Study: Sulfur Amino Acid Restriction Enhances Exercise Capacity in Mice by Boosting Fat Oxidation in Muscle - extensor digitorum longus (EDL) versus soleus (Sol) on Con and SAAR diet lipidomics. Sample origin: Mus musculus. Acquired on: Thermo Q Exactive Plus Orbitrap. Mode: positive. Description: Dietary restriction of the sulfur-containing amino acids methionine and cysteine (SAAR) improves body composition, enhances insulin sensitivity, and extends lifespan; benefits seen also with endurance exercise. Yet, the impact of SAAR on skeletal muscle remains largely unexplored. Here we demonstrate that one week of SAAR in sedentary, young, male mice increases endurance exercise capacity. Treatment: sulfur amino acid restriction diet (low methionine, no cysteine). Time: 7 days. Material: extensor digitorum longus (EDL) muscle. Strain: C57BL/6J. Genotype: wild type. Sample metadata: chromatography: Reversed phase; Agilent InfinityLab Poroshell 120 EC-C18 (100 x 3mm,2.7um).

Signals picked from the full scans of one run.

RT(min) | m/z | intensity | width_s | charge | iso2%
13.35 | 878.568 | 5.7e6 | 10 | 1 | 17
13.37 | 792.553 | 2.3e7 | 10 | 1 | 14
13.37 | 762.506 | 2.1e7 | 10 | 1 | 12
13.37 | 744.553 | 7.2e6 | 11 | 1 | 10
13.40 | 854.568 | 7.1e6 | 10 | 1 | 17
13.42 | 768.553 | 4.8e6 | 10 | 1 | 11
13.42 | 729.590 | 4.4e6 | 11 | 1 | 11
13.44 | 830.569 | 1.5e8 | 10 | 1 | 16
13.44 | 852.550 | 6.8e6 | 11 | 1 | -
13.47 | 782.568 | 3.6e7 | 13 | 1 | 12
13.47 | 705.590 | 2.6e6 | 11 | 1 | -
13.51 | 390.336 | 1.9e7 | 11 | 1 | 3
13.51 | 538.555 | 2.4e6 | 11 | 1 | 8
13.56 | 732.554 | 2.9e8 | 14 | 1 | 11
13.56 | 754.534 | 1.3e7 | 14 | 1 | -
13.58 | 818.568 | 1.2e7 | 11 | 1 | 13
13.58 | 836.521 | 3.9e6 | 10 | 1 | 15
13.58 | 550.628 | 3.5e6 | 11 | 1 | 8
13.61 | 880.584 | 5.8e6 | 10 | 1 | 17
13.61 | 717.591 | 4.2e6 | 11 | 1 | 11
13.63 | 770.569 | 3.2e6 | 13 | 1 | 13
13.65 | 794.569 | 5.5e6 | 11 | 1 | 14
13.65 | 632.276 | 4.0e6 | 7 | 1 | -
13.65 | 812.522 | 2.7e6 | 10 | 1 | 19
13.67 | 788.522 | 5.8e7 | 8 | 1 | 13
13.67 | 833.587 | 6.8e6 | 8 | 1 | 5
13.67 | 810.503 | 2.9e6 | 8 | 1 | -
13.72 | 720.553 | 1.1e7 | 8 | 1 | 11
13.72 | 740.522 | 2.0e6 | 7 | 1 | 24
13.72 | 856.584 | 2.0e6 | 8 | 1 | 19
13.74 | 828.549 | 1.4e7 | 18 | 1 | -
13.79 | 807.300 | 2.0e6 | 15 | 1 | -
13.81 | 806.570 | 1.2e9 | 14 | 1 | -
13.81 | 810.578 | 4.0e6 | 12 | 1 | -
13.84 | 758.569 | 2.5e8 | 14 | 1 | 13
13.84 | 838.536 | 5.8e6 | 12 | 1 | -
13.88 | 785.578 | 7.1e6 | 8 | 1 | -
13.91 | 782.569 | 2.9e8 | 11 | 1 | -
13.95 | 804.552 | 4.5e6 | 10 | 1 | -
13.98 | 983.874 | 1.9e7 | 11 | 1 | 25
13.98 | 746.569 | 1.2e7 | 11 | 1 | 12
14.00 | 832.583 | 1.1e8 | 11 | 1 | 15
14.00 | 854.566 | 2.5e6 | 8 | 1 | -
14.04 | 808.584 | 2.6e8 | 11 | 1 | 14
14.09 | 764.522 | 1.6e8 | 11 | 1 | 13
14.09 | 731.606 | 8.9e7 | 11 | 1 | 12
14.09 | 830.566 | 4.5e6 | 12 | 1 | -
14.09 | 713.655 | 3.2e6 | 12 | 1 | 12
14.11 | 716.522 | 4.9e6 | 11 | 1 | 9
14.11 | 641.302 | 4.7e6 | 10 | 1 | 3
14.11 | 786.503 | 3.1e6 | 12 | 1 | 12
14.14 | 740.521 | 8.1e6 | 11 | 1 | 12
14.14 | 454.108 | 5.1e6 | 10 | 1 | 62
14.16 | 772.527 | 5.0e6 | 10 | 1 | 13
14.18 | 784.584 | 8.4e7 | 19 | 1 | 14
14.21 | 734.569 | 2.2e8 | 11 | 1 | 11
14.21 | 756.551 | 5.1e6 | 11 | 1 | -
14.23 | 536.165 | 3.1e6 | 10 | 1 | 23
14.25 | 790.539 | 9.9e7 | 10 | 1 | 14
14.25 | 820.584 | 2.7e7 | 10 | 1 | 15
14.25 | 535.435 | 1.1e7 | 10 | 1 | 6
14.25 | 812.519 | 2.4e6 | 11 | 1 | 11
14.28 | 790.570 | 5.7e7 | 10 | 1 | -
14.28 | 772.584 | 7.5e6 | 15 | 1 | 11
14.30 | 766.537 | 1.7e7 | 10 | 1 | 13
14.30 | 796.584 | 6.0e6 | 11 | 1 | 13
14.30 | 742.538 | 4.3e6 | 12 | 1 | 12
14.32 | 840.552 | 9.2e6 | 11 | 1 | 16
14.32 | 766.572 | 5.9e6 | 10 | 1 | 10
14.32 | 742.574 | 4.0e6 | 10 | 1 | -
14.37 | 760.586 | 5.3e8 | 13 | 1 | 12
14.41 | 782.566 | 1.7e7 | 14 | 1 | 4
14.46 | 816.589 | 3.8e6 | 11 | 1 | 12
14.48 | 778.537 | 7.7e6 | 11 | 1 | 13
14.51 | 792.586 | 1.2e7 | 24 | 1 | -
14.51 | 519.441 | 6.4e6 | 10 | 1 | 6
14.51 | 745.623 | 4.6e6 | 10 | 1 | 10
14.51 | 822.600 | 3.6e6 | 10 | 1 | 13
14.51 | 580.602 | 2.7e6 | 10 | 1 | 10
14.51 | 536.467 | 2.4e6 | 10 | 1 | 7
14.53 | 748.528 | 1.3e8 | 10 | 1 | 13
14.55 | 660.308 | 1.0e8 | 8 | 1 | 4
14.55 | 418.367 | 5.9e7 | 8 | 1 | 4
14.55 | 677.334 | 3.5e7 | 8 | 1 | 4
14.55 | 770.508 | 4.7e6 | 11 | 1 | 12
14.55 | 720.365 | 4.1e6 | 8 | 1 | 6
14.55 | 440.349 | 3.1e6 | 10 | 1 | -
14.55 | 517.473 | 3.0e6 | 8 | 1 | 7
14.55 | 641.303 | 2.1e6 | 12 | 1 | -
14.58 | 682.289 | 2.4e7 | 8 | 1 | 4
14.58 | 391.283 | 7.8e6 | 12 | 1 | 4
14.58 | 682.654 | 3.5e6 | 76 | 1 | 5
14.58 | 723.601 | 3.3e6 | 10 | 1 | 11
14.58 | 531.408 | 2.8e6 | 12 | 1 | 6
14.60 | 685.623 | 1.6e7 | 17 | 1 | 12
14.60 | 724.527 | 8.9e6 | 8 | 1 | 11
14.60 | 338.341 | 6.5e6 | 12 | 1 | 3
14.60 | 700.527 | 2.8e6 | 8 | 1 | 11
14.60 | 794.603 | 2.6e6 | 12 | 1 | 16
14.62 | 718.538 | 6.2e6 | 10 | 1 | 9
14.62 | 748.583 | 3.7e6 | 18 | 1 | 10
14.65 | 856.581 | 1.6e7 | 11 | 1 | 17
14.67 | 834.601 | 4.6e8 | 11 | 1 | 16
14.67 | 718.574 | 5.3e6 | 11 | 1 | -
14.69 | 774.543 | 2.8e7 | 11 | 1 | 13
14.71 | 786.600 | 1.2e8 | 15 | 1 | 13
14.74 | 810.600 | 1.1e8 | 11 | 1 | 15
14.76 | 750.543 | 1.6e7 | 10 | 1 | 12
14.76 | 832.584 | 3.6e6 | 11 | 1 | -
14.76 | 726.543 | 2.3e6 | 10 | 1 | 9
14.83 | 774.601 | 1.0e7 | 12 | 1 | 13
14.83 | 860.615 | 3.1e6 | 11 | 1 | -
14.88 | 744.590 | 4.6e6 | 12 | 1 | -
14.90 | 792.555 | 3.2e8 | 12 | 1 | 14
14.90 | 837.618 | 3.2e7 | 11 | 1 | 6
14.90 | 815.538 | 2.5e6 | 19 | 1 | -
14.90 | 651.535 | 2.3e6 | 11 | 1 | 14
14.92 | 746.606 | 1.0e7 | 11 | 1 | 11
14.92 | 610.184 | 5.5e6 | 10 | 1 | 30
14.95 | 463.331 | 1.8e7 | 8 | 1 | 5
14.95 | 759.637 | 1.5e7 | 10 | 1 | 11
14.95 | 607.391 | 5.0e6 | 8 | 1 | 9
14.95 | 762.544 | 2.9e6 | 12 | 1 | -
14.97 | 768.554 | 3.3e7 | 11 | 1 | 12
14.97 | 744.554 | 1.2e7 | 11 | 1 | 11
14.97 | 814.535 | 5.1e6 | 19 | - | -
15.02 | 669.334 | 1.7e7 | 11 | 1 | 4
15.04 | 812.615 | 2.9e7 | 11 | 1 | 13
15.04 | 818.569 | 4.4e6 | 10 | 1 | -
15.06 | 762.601 | 2.8e7 | 11 | 1 | 12
15.06 | 537.535 | 9.5e6 | 11 | 1 | 7
15.08 | 848.616 | 7.4e6 | 10 | 1 | 15
15.11 | 701.619 | 4.1e7 | 75 | - | -
15.11 | 795.572 | 8.8e6 | 8 | 1 | 5
15.11 | 681.650 | 8.1e6 | 76 | - | -
15.11 | 818.605 | 7.3e6 | 10 | 1 | -
15.11 | 774.318 | 4.9e6 | 11 | 1 | 6
15.11 | 582.509 | 2.8e6 | 13 | 1 | 7
15.11 | 800.615 | 2.6e6 | 17 | 1 | 12
15.13 | 702.543 | 1.2e7 | 11 | 1 | 9
15.13 | 703.625 | 5.1e6 | 54 | - | -
15.15 | 785.654 | 2.4e6 | 18 | 1 | 12
15.18 | 563.467 | 1.7e7 | 10 | 1 | 7
15.18 | 547.345 | 3.8e6 | 10 | 1 | 9
15.18 | 650.572 | 2.5e6 | 10 | 1 | 10
15.20 | 820.621 | 2.6e6 | 14 | 1 | 14
15.20 | 636.556 | 2.1e6 | 10 | 1 | 9
15.22 | 788.617 | 9.3e7 | 13 | 1 | 13
15.22 | 810.598 | 6.1e6 | 11 | - | -
15.22 | 770.570 | 3.4e6 | 8 | 1 | 12
15.22 | 784.729 | 2.1e6 | 35 | 1 | -
15.25 | 800.723 | 5.5e6 | 33 | 1 | -
15.27 | 728.559 | 1.1e7 | 11 | 1 | 12
15.27 | 656.525 | 2.4e6 | 11 | 1 | 9
15.29 | 811.668 | 1.3e7 | 13 | 1 | 14
15.29 | 806.569 | 1.0e7 | 13 | 1 | 13
15.32 | 702.622 | 2.0e7 | 57 | - | -
15.34 | 776.559 | 7.7e7 | 10 | 1 | -
15.34 | 608.525 | 7.1e6 | 10 | 1 | 8
15.34 | 838.631 | 6.6e6 | 10 | 1 | 15
15.34 | 798.540 | 4.9e6 | 14 | 1 | 12
15.36 | 547.472 | 8.4e6 | 10 | 1 | 8
15.36 | 774.709 | 5.3e6 | 32 | 1 | 13
15.36 | 564.499 | 4.4e6 | 10 | 1 | 7
15.36 | 773.654 | 2.9e6 | 8 | 1 | 11
15.36 | 936.750 | 2.8e6 | 11 | 1 | 19
15.36 | 758.714 | 2.6e6 | 33 | 1 | -
15.41 | 752.559 | 7.8e6 | 10 | 1 | 12
15.43 | 814.632 | 7.0e6 | 14 | 1 | 14
15.43 | 788.723 | 6.1e6 | 31 | 1 | 15
15.43 | 746.570 | 5.2e6 | 10 | 1 | 10
15.43 | 772.730 | 3.5e6 | 32 | 1 | 14
15.43 | 802.740 | 2.6e6 | 32 | 1 | 17
15.46 | 684.203 | 5.1e6 | 8 | 1 | 43
15.48 | 558.510 | 5.1e6 | 11 | 1 | 7
15.48 | 653.656 | 2.9e6 | 8 | 1 | 9
15.48 | 627.452 | 2.6e6 | 10 | 1 | 9
15.50 | 566.551 | 4.5e7 | 10 | 1 | 8
15.50 | 548.540 | 2.3e7 | 10 | 1 | 8
15.50 | 665.655 | 4.4e6 | 38 | 1 | -
15.50 | 588.533 | 4.1e6 | 10 | 1 | 8
15.50 | 962.766 | 2.5e6 | 15 | 1 | 20
15.50 | 639.640 | 2.1e6 | 8 | 1 | 10
15.53 | 778.574 | 1.3e7 | 11 | 1 | 11
15.53 | 682.541 | 3.2e6 | 10 | 1 | 11
15.55 | 796.585 | 2.6e6 | 11 | 1 | 15
15.60 | 634.541 | 8.0e6 | 7 | 1 | 9
15.64 | 584.525 | 4.3e6 | 14 | 1 | 9
15.64 | 848.667 | 3.9e6 | 18 | - | -
15.64 | 820.584 | 2.1e6 | 10 | 1 | -
15.67 | 663.455 | 1.5e9 | 14 | 1 | 11
15.67 | 750.558 | 3.4e8 | 19 | 1 | 14
15.67 | 680.479 | 2.6e8 | 14 | 1 | 10
15.67 | 764.573 | 2.2e8 | 19 | 1 | 15
15.67 | 736.543 | 1.7e8 | 19 | 1 | 13
15.67 | 780.568 | 1.4e8 | 17 | 1 | 14
15.67 | 708.511 | 2.4e7 | 17 | - | -
15.67 | 685.434 | 1.2e7 | 17 | 1 | -
15.67 | 745.507 | 1.2e7 | 15 | 1 | -
15.67 | 722.527 | 8.0e6 | 17 | 1 | 11
15.67 | 778.589 | 6.9e6 | 15 | 1 | -
15.67 | 662.904 | 2.8e6 | 15 | 1 | 13
15.67 | 663.995 | 2.5e6 | 10 | 1 | -
15.67 | 792.604 | 2.4e6 | 19 | - | -
15.67 | 778.553 | 2.1e6 | 15 | - | -
15.69 | 327.077 | 1.0e8 | 11 | 1 | 2
15.69 | 752.538 | 1.4e7 | 15 | 1 | 13
15.69 | 251.046 | 9.5e6 | 11 | 1 | -
15.69 | 662.913 | 2.7e6 | 13 | - | -
15.69 | 307.109 | 2.1e6 | 11 | 1 | -
15.71 | 383.140 | 6.6e7 | 11 | 1 | 2
15.71 | 439.203 | 6.3e7 | 11 | 1 | 4
15.71 | 495.265 | 6.2e7 | 11 | 1 | 6
15.71 | 551.328 | 2.1e7 | 11 | 1 | 7
15.71 | 607.391 | 2.1e7 | 11 | 1 | 8
15.71 | 723.600 | 4.5e6 | 13 | 1 | 13
15.71 | 849.671 | 2.4e6 | 18 | - | -
15.71 | 796.563 | 2.2e6 | 18 | 1 | 20
15.73 | 723.511 | 2.2e7 | 14 | 1 | -
15.73 | 759.522 | 1.8e7 | 21 | 1 | 15
15.73 | 709.514 | 1.2e7 | 17 | 1 | 5
15.73 | 721.506 | 1.2e7 | 15 | 1 | -
15.73 | 808.563 | 3.3e6 | 15 | 1 | 16
15.73 | 664.003 | 2.9e6 | 15 | 1 | -
15.76 | 787.667 | 2.6e7 | 11 | 1 | 12
15.76 | 773.537 | 6.6e6 | 21 | 1 | 16
15.76 | 822.578 | 2.1e6 | 18 | 1 | -
15.80 | 813.683 | 6.8e7 | 10 | 1 | 13
15.80 | 762.557 | 5.8e7 | 19 | 1 | -
15.80 | 800.660 | 7.1e6 | 8 | 1 | 14
15.80 | 739.552 | 4.2e6 | 18 | - | -
15.83 | 835.665 | 3.6e6 | 11 | 1 | 17
15.87 | 658.542 | 2.9e7 | 10 | 1 | 10
15.87 | 697.365 | 2.2e7 | 14 | 1 | 4
15.87 | 730.575 | 1.5e7 | 10 | 1 | 10
15.90 | 565.567 | 6.6e6 | 13 | 1 | 8
15.92 | 610.540 | 2.3e7 | 11 | 1 | 8
15.92 | 313.273 | 2.1e6 | 11 | 1 | -
15.94 | 615.496 | 2.4e6 | 11 | 1 | 9
15.94 | 634.541 | 2.3e6 | 11 | 1 | -
15.97 | 758.221 | 3.5e6 | 8 | 1 | 45
15.97 | 816.647 | 3.4e6 | 11 | 1 | 14
15.97 | 669.334 | 2.0e6 | 203 | 1 | -
16.01 | 684.556 | 1.2e7 | 10 | 1 | 11
16.04 | 784.665 | 2.2e6 | 8 | 1 | 16
16.06 | 660.557 | 8.5e6 | 10 | 1 | 10
16.06 | 804.590 | 5.6e6 | 11 | 1 | -
16.06 | 815.700 | 2.0e6 | 8 | 1 | 15
16.08 | 636.556 | 2.0e7 | 10 | 1 | 10
16.08 | 810.681 | 5.3e6 | 11 | 1 | 14
16.08 | 832.663 | 2.2e6 | 11 | 1 | 12
16.08 | 641.512 | 2.2e6 | 11 | 1 | 8
16.11 | 801.685 | 1.0e7 | 10 | 1 | 11
16.11 | 649.661 | 2.0e6 | 13 | 1 | 9
16.18 | 814.676 | 2.6e6 | 10 | 1 | 12
16.20 | 686.572 | 2.2e6 | 10 | 1 | -
16.25 | 586.541 | 5.1e7 | 10 | 1 | 8
16.25 | 313.273 | 1.2e7 | 11 | 1 | 2
16.25 | 686.655 | 6.8e6 | 13 | 1 | 10
16.25 | 591.496 | 5.7e6 | 11 | 1 | 8
16.25 | 756.734 | 5.7e6 | 13 | 1 | 14
16.25 | 668.619 | 3.7e6 | 11 | - | -
16.25 | 742.719 | 2.8e6 | 13 | 1 | 14
16.25 | 569.514 | 2.5e6 | 10 | 1 | 8
16.27 | 551.504 | 9.4e6 | 10 | 1 | 7
16.27 | 669.629 | 5.3e6 | 13 | 1 | 12
16.27 | 770.749 | 2.4e6 | 13 | 1 | 16
16.27 | 655.484 | 2.2e6 | 10 | 1 | 11
16.30 | 967.880 | 5.1e6 | 13 | 1 | 24
16.39 | 612.556 | 4.1e7 | 10 | 1 | 9
16.39 | 617.511 | 4.5e6 | 10 | 1 | -
16.39 | 339.289 | 2.8e6 | 15 | 1 | -
16.41 | 577.519 | 3.7e6 | 11 | 1 | 7
16.41 | 694.635 | 2.6e6 | 10 | 1 | 8
16.41 | 832.240 | 2.6e6 | 8 | 1 | 57
16.44 | 837.681 | 2.4e6 | 11 | 1 | 14
16.44 | 626.535 | 2.0e6 | 10 | 1 | 11
16.46 | 815.700 | 2.4e7 | 10 | 1 | 14
16.48 | 642.546 | 2.1e6 | 10 | 1 | -
16.51 | 828.692 | 1.6e7 | 10 | 1 | 15
16.51 | 850.674 | 5.5e6 | 11 | 1 | 14
16.51 | 810.681 | 2.8e6 | 10 | 1 | 16
16.58 | 725.397 | 4.1e7 | 11 | 1 | 5
16.58 | 638.572 | 1.4e7 | 11 | 1 | 10
16.58 | 686.572 | 8.1e6 | 10 | 1 | 10
16.60 | 593.598 | 4.9e6 | 11 | 1 | 8
16.62 | 652.551 | 5.1e6 | 11 | 1 | 9
16.65 | 662.572 | 1.1e7 | 10 | 1 | 9
16.69 | 812.697 | 9.2e6 | 10 | 1 | 14
16.69 | 834.679 | 3.5e6 | 10 | 1 | 15
16.69 | 508.545 | 2.2e6 | 10 | 1 | -
16.74 | 967.880 | 9.6e6 | 11 | 1 | 23
16.79 | 906.260 | 2.4e6 | 8 | 1 | 68
16.81 | 678.567 | 5.2e6 | 11 | 1 | 10
16.81 | 685.210 | 4.6e6 | 11 | 1 | 67
16.93 | 622.613 | 4.0e6 | 10 | 1 | 8
16.95 | 614.572 | 7.4e6 | 11 | 1 | 9
16.97 | 648.629 | 7.7e6 | 10 | 1 | 11
16.97 | 628.551 | 2.0e6 | 11 | 1 | 8
17.00 | 579.535 | 2.8e6 | 10 | 1 | 7
17.00 | 630.618 | 2.3e6 | 10 | 1 | 11
17.00 | 548.504 | 2.0e6 | 10 | 1 | -
17.04 | 704.582 | 4.1e6 | 11 | 1 | 12
17.07 | 640.588 | 4.4e6 | 11 | 1 | 7
17.11 | 654.567 | 1.3e7 | 10 | 1 | 10
17.14 | 876.729 | 4.1e6 | 14 | 1 | -
17.23 | 753.428 | 3.8e7 | 13 | 1 | 5
17.23 | 636.629 | 2.8e6 | 8 | 1 | 8
17.30 | 902.744 | 7.3e6 | 15 | 1 | -
17.32 | 680.583 | 2.0e7 | 10 | 1 | 11
17.32 | 872.710 | 4.8e6 | 13 | 1 | 16
17.44 | 706.597 | 1.2e7 | 10 | 1 | 12
17.46 | 928.760 | 9.1e6 | 13 | 1 | -
17.51 | 878.744 | 9.1e6 | 13 | 1 | 17
17.53 | 650.645 | 4.4e6 | 10 | 1 | 9
17.56 | 752.520 | 4.6e6 | 8 | 1 | 11
17.56 | 732.614 | 2.3e6 | 11 | 1 | 11
17.56 | 818.734 | 2.3e6 | 104 | 1 | -
17.58 | 679.431 | 4.1e7 | 8 | 1 | 10
17.58 | 766.536 | 4.8e6 | 8 | 1 | 13
17.58 | 778.535 | 4.8e6 | 8 | 1 | 15
17.58 | 642.603 | 3.0e6 | 10 | 1 | 9
17.58 | 724.489 | 2.4e6 | 8 | 1 | 10
17.60 | 656.583 | 5.7e6 | 10 | - | -
17.65 | 904.760 | 2.0e7 | 14 | 1 | -
17.72 | 682.598 | 2.1e7 | 10 | 1 | 11
17.72 | 752.676 | 2.7e6 | 10 | 1 | 13
17.74 | 888.765 | 2.4e6 | 20 | 1 | -
17.77 | 930.776 | 2.0e7 | 13 | 1 | -
17.81 | 744.593 | 6.3e6 | 10 | 1 | 14
17.83 | 781.459 | 3.3e7 | 13 | 1 | 6
17.83 | 708.613 | 1.7e7 | 11 | 1 | 13
17.86 | 864.765 | 2.0e6 | 24 | 1 | 19
17.88 | 880.760 | 5.9e6 | 14 | 1 | -
17.90 | 914.781 | 2.2e6 | 17 | 1 | -
17.93 | 734.629 | 6.7e6 | 10 | 1 | 11
17.97 | 906.776 | 1.8e7 | 13 | 1 | 20
18.02 | 544.509 | 2.5e6 | 13 | 1 | 8
18.07 | 932.792 | 1.8e7 | 13 | 1 | 22
18.07 | 890.781 | 2.6e6 | 24 | 1 | -
18.11 | 684.613 | 4.1e6 | 11 | - | -
18.16 | 916.796 | 2.2e6 | 17 | 1 | -
18.21 | 710.629 | 1.2e7 | 10 | 1 | 12
18.25 | 647.460 | 4.7e8 | 11 | 1 | 11
18.25 | 699.547 | 4.0e6 | 8 | 1 | 11
18.25 | 786.651 | 2.2e6 | 7 | 1 | 14
18.28 | 736.644 | 9.3e6 | 10 | 1 | 14
18.35 | 809.490 | 1.9e7 | 13 | 1 | 6
18.39 | 762.660 | 5.6e6 | 13 | 1 | 12
18.46 | 888.765 | 2.1e6 | 22 | 1 | -
18.51 | 788.677 | 7.5e6 | 10 | 1 | 14
18.53 | 712.644 | 2.0e6 | 11 | 1 | -
18.60 | 738.660 | 6.9e6 | 11 | 1 | 12
18.63 | 812.655 | 1.7e8 | 10 | 1 | 19
18.63 | 795.629 | 2.3e7 | 10 | 1 | 18
18.63 | 882.733 | 1.2e7 | 10 | 1 | 21
18.63 | 868.717 | 9.1e6 | 10 | 1 | 20
18.63 | 894.733 | 8.8e6 | 11 | 1 | -
18.63 | 817.609 | 8.7e6 | 10 | 1 | 16
18.63 | 840.685 | 6.9e6 | 10 | 1 | 17
18.65 | 814.688 | 5.6e6 | 14 | 1 | 18
18.72 | 764.676 | 2.0e7 | 11 | 1 | 14
18.74 | 846.754 | 2.8e6 | 11 | 1 | -
18.77 | 727.579 | 3.4e6 | 8 | 1 | 12
18.79 | 790.692 | 4.1e7 | 11 | 1 | 16
18.79 | 864.707 | 2.1e6 | 11 | 1 | -
18.81 | 837.521 | 1.3e7 | 11 | 1 | 8
18.81 | 338.341 | 8.2e6 | 214 | 1 | -
18.81 | 358.201 | 3.2e6 | 191 | - | -
18.81 | 872.770 | 2.9e6 | 17 | 1 | -
18.84 | 840.707 | 6.6e6 | 17 | 1 | -
18.91 | 376.211 | 2.4e6 | 152 | - | -
18.91 | 778.692 | 2.4e6 | 11 | 1 | 13
18.91 | 821.662 | 2.1e6 | 10 | 1 | 15
18.93 | 816.708 | 7.0e7 | 10 | 1 | 17
18.93 | 898.785 | 4.9e6 | 11 | 1 | -
18.93 | 920.754 | 2.6e6 | 13 | 1 | -
18.93 | 886.786 | 2.5e6 | 10 | 1 | -
18.93 | 394.222 | 2.4e6 | 154 | - | -
18.93 | 655.494 | 2.0e6 | 17 | 1 | 10
18.95 | 866.723 | 1.1e7 | 20 | 1 | -
18.95 | 740.676 | 4.7e6 | 10 | 1 | 12
18.98 | 804.707 | 4.0e6 | 11 | 1 | 17
19.00 | 946.770 | 2.0e6 | 13 | 1 | -
19.02 | 766.692 | 2.9e7 | 10 | 1 | 14
19.02 | 924.801 | 4.2e6 | 15 | 1 | -
19.02 | 916.738 | 3.0e6 | 11 | 1 | -
19.02 | 847.677 | 2.0e6 | 8 | 1 | 14
19.05 | 842.723 | 7.8e7 | 11 | 1 | -
19.05 | 845.734 | 2.7e6 | 15 | 1 | -
19.05 | 912.801 | 2.4e6 | 11 | 1 | -
19.09 | 830.722 | 6.4e6 | 11 | 1 | -
19.11 | 792.707 | 1.2e8 | 11 | 1 | 16
19.11 | 862.785 | 7.1e6 | 10 | 1 | 18
19.11 | 848.769 | 4.7e6 | 11 | 1 | -
19.11 | 876.799 | 3.3e6 | 11 | 1 | -
19.14 | 868.738 | 1.0e8 | 11 | 1 | -
19.14 | 950.816 | 3.2e6 | 15 | 1 | -
19.14 | 942.754 | 2.3e6 | 13 | 1 | -
19.14 | 896.770 | 2.0e6 | 6 | - | -
